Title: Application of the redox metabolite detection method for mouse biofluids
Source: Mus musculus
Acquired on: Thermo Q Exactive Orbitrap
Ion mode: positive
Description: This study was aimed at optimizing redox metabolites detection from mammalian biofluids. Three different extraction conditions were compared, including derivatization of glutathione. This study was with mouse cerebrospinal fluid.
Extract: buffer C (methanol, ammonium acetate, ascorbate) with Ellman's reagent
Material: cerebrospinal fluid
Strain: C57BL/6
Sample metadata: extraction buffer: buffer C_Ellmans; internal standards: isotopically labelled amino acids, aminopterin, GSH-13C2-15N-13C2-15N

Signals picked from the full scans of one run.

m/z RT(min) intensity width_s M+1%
452.394 7.52 2.6e4 27 -
170.117 7.52 2.5e4 45 -
405.299 7.52 2.4e4 23 -
876.798 7.52 2.4e4 17 -
445.119 7.52 2.4e4 32 -
229.199 7.52 2.3e4 20 -
319.284 7.52 2.2e4 33 -
131.162 7.55 1.0e5 128 -
476.394 7.55 1.0e5 21 35
119.049 7.55 9.6e4 17 -
201.050 7.55 7.9e4 17 -
573.491 7.55 6.7e4 57 -
435.300 7.55 6.2e4 26 -
144.096 7.55 4.5e4 17 -
203.183 7.55 3.9e4 264 -
191.111 7.55 3.7e4 125 -
476.321 7.55 3.3e4 26 -
118.065 7.55 2.7e4 27 -
309.227 7.55 2.7e4 87 -
332.005 7.55 2.7e4 23 -
275.258 7.55 2.5e4 36 -
125.107 7.55 2.4e4 26 -
336.105 7.55 2.4e4 20 -
214.984 7.55 2.3e4 18 -
230.175 7.55 2.3e4 53 -
144.102 7.55 2.2e4 21 -
224.058 7.55 2.0e4 12 -
388.393 7.55 2.0e4 20 -
231.030 7.55 1.8e4 24 -
450.023 7.57 1.0e5 33 -
208.191 7.57 4.2e4 92 -
197.975 7.57 4.2e4 26 -
84.044 7.57 2.7e4 24 -
109.101 7.57 2.6e4 86 -
91.054 7.57 2.3e4 30 -
215.164 7.57 2.1e4 14 -
220.081 7.60 3.9e4 35 -
432.237 7.60 3.8e4 261 -
153.066 7.60 2.9e4 27 -
128.071 7.60 2.7e4 23 -
154.134 7.60 2.4e4 59 -
326.378 7.60 2.1e4 27 -
252.107 7.62 2.8e4 17 -
171.076 7.65 7.1e4 20 -
287.221 7.65 3.8e4 241 -
274.103 7.67 8.7e4 18 -
277.040 7.67 5.6e4 24 -
215.066 7.67 4.3e4 23 -
468.033 7.67 3.3e4 30 -
218.987 7.67 3.0e4 12 -
139.075 7.67 2.9e4 86 -
333.299 7.67 2.7e4 15 -
99.055 7.67 2.5e4 50 -
236.113 7.67 2.4e4 8 -
229.043 7.67 2.3e4 18 -
449.038 7.70 1.3e5 23 -
251.988 7.70 7.7e4 26 -
143.081 7.70 4.8e4 18 -
229.081 7.70 4.1e4 17 -
271.023 7.70 3.9e4 26 -
336.016 7.70 3.2e4 48 -
213.048 7.70 2.7e4 63 -
74.099 7.70 2.7e4 8 -
329.061 7.72 1.0e5 14 -
351.043 7.72 5.3e4 12 -
256.092 7.72 4.8e4 24 -
312.050 7.72 3.1e4 14 -
237.169 7.72 2.7e4 12 -
663.046 7.72 2.6e4 26 -
317.149 7.72 2.5e4 29 -
185.117 7.72 2.5e4 38 -
142.086 7.72 2.4e4 14 -
202.071 7.72 2.4e4 24 -
443.021 7.72 2.3e4 14 -
665.464 7.72 2.2e4 9 -
340.267 7.72 2.1e4 11 -
142.134 7.72 2.1e4 14 -
175.112 7.72 2.0e4 11 -
229.154 7.75 1.1e5 17 -
296.072 7.75 5.3e4 29 -
200.164 7.75 5.0e4 107 -
580.322 7.75 3.5e4 86 -
276.144 7.75 3.1e4 14 -
291.253 7.75 3.1e4 83 -
614.482 7.75 2.9e4 20 -
247.165 7.75 2.7e4 14 -
233.063 7.75 2.5e4 9 -
425.363 7.75 2.1e4 14 -
254.024 7.77 4.0e4 30 -
321.092 7.77 3.4e4 60 -
153.127 7.77 3.2e4 185 -
332.005 7.77 2.8e4 35 -
193.008 7.77 2.4e4 17 -
234.982 7.77 2.2e4 11 -
144.065 7.80 7.8e4 26 -
183.162 7.82 2.4e4 8 -
445.978 7.85 9.6e4 12 -
156.987 7.87 4.6e4 12 -
209.003 7.87 4.3e4 15 -
759.219 7.87 2.1e4 8 -
